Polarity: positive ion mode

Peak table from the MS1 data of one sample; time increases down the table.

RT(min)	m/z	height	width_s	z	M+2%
7.07	290.662	3.4e4	4	-	-
7.07	808.025	1.2e4	3	2	-
7.07	554.334	1.1e4	3	2	-
7.07	592.345	1.1e4	4	1	26
7.07	839.521	7.3e3	3	2	-
7.07	600.400	7.2e3	4	1	-
7.07	512.415	4.8e3	4	1	-
7.07	388.206	4.5e3	3	-	-
7.07	798.031	4.3e3	2	2	-
7.07	510.770	4.1e3	3	-	-
7.08	546.774	3.2e4	3	-	-
7.08	626.304	8.9e3	4	1	-
7.08	585.828	4.0e3	3	-	-
7.08	625.312	1.4e4	4	-	-
7.08	323.638	1.4e4	4	2	-
7.08	546.894	9.7e3	2	-	-
7.08	332.627	7.3e3	4	2	-
7.09	631.325	2.9e4	3	1	-
7.09	646.278	2.3e4	5	1	20
7.09	614.335	8.7e3	3	1	-
7.09	630.302	5.4e3	3	-	-
7.09	315.649	5.3e3	4	2	-
7.09	473.346	4.5e3	4	-	-
7.09	467.298	7.7e3	2	-	-
7.10	571.473	1.3e4	3	1	-
7.10	468.388	5.7e3	2	-	-
7.10	355.281	4.7e3	4	-	-
7.10	215.089	4.5e3	2	-	-
7.11	234.040	6.5e3	10	-	-
7.11	429.319	5.8e3	4	-	-
7.11	112.977	5.7e3	8	-	-
7.11	496.336	4.9e3	4	-	-
7.11	724.530	3.9e3	3	-	-
7.12	339.288	7.9e3	8	-	-
7.12	503.241	7.3e3	4	-	-
7.12	441.298	6.3e3	2	-	-
7.12	385.289	5.3e3	4	-	-
7.12	297.238	5.1e3	4	-	-
7.12	280.263	3.8e3	4	-	-
7.13	530.319	2.9e4	4	1	-
7.13	508.572	3.9e3	3	-	-
7.13	97.990	1.2e4	8	-	-
7.13	367.320	1.1e4	4	1	-
7.13	467.326	9.1e3	2	-	-
7.13	225.911	8.5e3	8	-	-
7.13	531.319	6.2e3	4	-	-
7.13	399.768	5.1e3	8	-	-
7.13	61.007	4.9e3	10	-	-
7.14	273.646	1.2e4	3	-	-
7.14	84.959	1.2e4	7	-	-
7.14	221.120	9.4e3	4	2	-
7.14	475.283	7.5e3	4	-	-
7.14	413.265	5.5e3	8	-	-
7.14	128.017	4.0e3	7	-	-
7.14	354.282	4.0e3	11	-	-
7.14	403.284	2.7e4	3	1	-
7.14	344.261	4.6e3	6	1	-
7.15	634.337	7.6e3	4	1	-
7.15	550.623	1.8e4	3	-	-
7.15	214.916	7.9e3	7	-	-
7.15	475.279	6.9e3	5	-	-
7.15	184.001	4.8e3	4	-	-
7.15	184.112	4.6e3	3	2	-
7.15	362.234	3.8e3	5	-	-
7.16	110.008	8.0e3	7	-	-
7.16	286.681	3.8e3	3	1	-
7.16	488.355	2.3e4	5	1	-
7.16	217.104	6.9e3	7	-	-
7.16	167.012	5.4e3	7	-	-
7.17	577.518	5.5e3	6	-	-
7.17	706.522	4.8e3	3	1	-
7.17	134.116	4.6e3	7	-	-
7.17	437.194	4.4e3	5	-	-
7.17	337.103	4.4e3	7	-	-
7.17	472.366	3.9e3	4	-	-
7.17	142.976	1.1e4	7	-	-
7.17	406.263	5.0e3	9	-	-
7.17	100.510	4.2e3	8	-	-
7.18	215.089	5.2e3	2	-	-
7.19	325.199	1.1e4	3	1	29
7.19	867.543	8.1e3	3	-	-
7.19	588.341	7.9e3	2	1	-
7.19	357.143	5.5e3	6	-	-
7.19	409.163	4.5e3	2	-	-
7.19	768.574	3.8e3	4	-	-
7.20	808.579	2.4e4	3	1	-
7.20	359.151	1.8e4	3	1	-
7.20	725.553	1.1e4	2	-	-
7.20	347.195	7.4e3	3	-	-
7.20	528.315	6.6e3	3	-	-
7.20	835.663	5.2e3	2	-	-
7.20	727.563	5.1e3	3	-	-
7.20	422.725	4.5e3	2	-	-
7.20	285.221	2.7e4	3	1	-
7.20	282.635	2.0e4	3	-	-
7.20	810.590	1.6e4	3	1	-
7.20	267.210	9.2e3	3	-	-
7.20	512.307	7.6e3	2	-	-
7.20	534.299	7.3e3	3	-	-
7.20	756.551	6.3e3	2	-	-
7.20	427.303	5.4e3	18	-	-
7.21	388.392	1.1e4	3	1	-
7.21	502.261	8.6e3	6	1	-
7.21	354.291	6.2e3	4	-	-
7.21	567.274	5.7e3	7	-	-
7.21	669.421	5.0e3	5	-	-
7.21	735.415	1.4e4	3	1	-
7.21	479.325	7.2e3	3	-	-
7.22	506.294	3.1e4	4	-	-
7.22	524.255	2.1e4	6	-	-
7.22	484.249	1.4e4	6	-	-
7.22	300.289	9.7e3	4	1	-
7.22	464.260	6.3e3	2	-	-
7.22	954.619	5.5e3	4	-	-
7.22	736.414	5.4e3	3	-	-
7.22	910.560	4.7e3	3	1	-
7.22	812.612	4.3e3	8	-	-
7.22	744.574	4.2e3	6	-	-
7.22	505.783	3.8e3	5	-	-
7.22	488.536	3.6e4	4	-	-
7.22	468.000	3.4e4	3	-	-
7.22	931.649	3.4e4	3	1	-
7.22	468.735	3.1e4	3	-	-
7.22	466.942	3.0e4	3	-	-
7.22	392.291	2.9e4	4	1	-
7.22	971.609	2.9e4	3	1	26
7.22	522.249	2.8e4	5	1	-
7.22	463.250	2.8e4	5	1	-
7.22	447.283	2.6e4	4	-	-
7.22	933.660	2.3e4	3	1	26
7.22	469.116	1.7e4	2	-	-
7.22	787.601	1.4e4	5	-	-
7.22	468.846	1.3e4	3	-	-
7.22	471.832	1.1e4	3	-	-
7.22	265.166	1.1e4	4	-	-
7.22	470.686	1.1e4	3	-	-
7.22	468.106	8.4e3	2	-	-
7.22	468.960	8.4e3	2	-	-
7.22	244.654	7.9e3	2	2	-
7.22	266.170	7.6e3	6	2	-
7.22	991.597	7.4e3	2	1	50
7.22	746.599	5.9e3	6	1	-
7.22	718.604	5.4e3	3	1	-
7.22	910.548	4.5e3	2	1	-
7.22	490.553	4.4e3	3	-	-
7.22	407.288	4.0e3	4	-	-
7.22	908.545	3.9e3	2	1	-
7.23	969.594	3.0e4	3	1	-
7.23	478.322	1.9e4	4	2	-
7.23	477.312	1.7e4	3	2	-
7.23	423.285	1.1e4	4	-	-
7.23	716.593	1.0e4	3	1	-
7.23	953.621	9.9e3	3	1	-
7.23	283.141	9.7e3	4	1	-
7.23	975.611	9.1e3	3	1	75
7.23	955.634	9.1e3	4	1	-
7.23	987.568	8.6e3	3	1	109
7.23	762.586	8.1e3	7	-	-
7.23	806.565	6.5e3	8	1	-
7.23	813.680	5.7e3	5	1	-
7.23	254.660	5.4e3	4	-	-
7.23	928.563	5.0e3	3	1	31
7.24	282.143	8.6e3	5	-	-
7.24	262.633	8.3e3	3	-	-
7.24	477.820	8.1e3	3	-	-
7.24	563.271	4.6e3	6	-	-
7.24	456.622	2.4e4	2	-	-
7.24	552.295	4.9e3	4	-	-
7.25	507.329	9.6e3	3	2	-
7.25	510.801	6.8e3	2	-	-
7.25	507.829	4.8e3	3	-	-
7.25	273.663	4.6e3	3	-	-
7.26	379.282	1.3e4	3	1	-
7.26	632.295	4.4e3	3	1	-
7.26	209.118	3.9e3	4	-	-
7.26	274.673	2.4e4	4	-	-
7.26	473.300	1.5e4	3	1	-
7.26	617.351	6.3e3	3	-	-
7.27	532.610	1.0e4	2	-	-
7.27	401.266	6.5e3	3	-	-
7.27	445.119	4.8e3	3	1	33
7.27	810.595	1.8e4	8	-	-
7.27	485.113	8.6e3	4	1	30
7.27	867.539	7.9e3	3	1	-
7.27	756.545	6.1e3	6	1	-
7.27	282.277	4.8e3	3	-	-
7.27	798.542	4.4e3	4	1	-
7.27	726.553	4.2e3	8	-	-
7.27	355.319	3.8e3	2	-	-
7.28	560.369	2.4e4	3	1	-
7.28	496.339	2.4e4	4	1	-
7.28	197.172	1.8e4	15	-	-
7.28	518.321	5.3e3	4	-	-
7.28	828.549	4.9e3	5	-	-
7.28	282.281	4.2e3	3	-	-
7.28	768.575	3.8e3	3	-	-
7.28	538.386	2.9e4	4	1	-
7.29	282.635	2.5e4	5	-	-
7.29	598.383	1.6e4	3	1	-
7.29	317.178	1.4e4	3	1	-
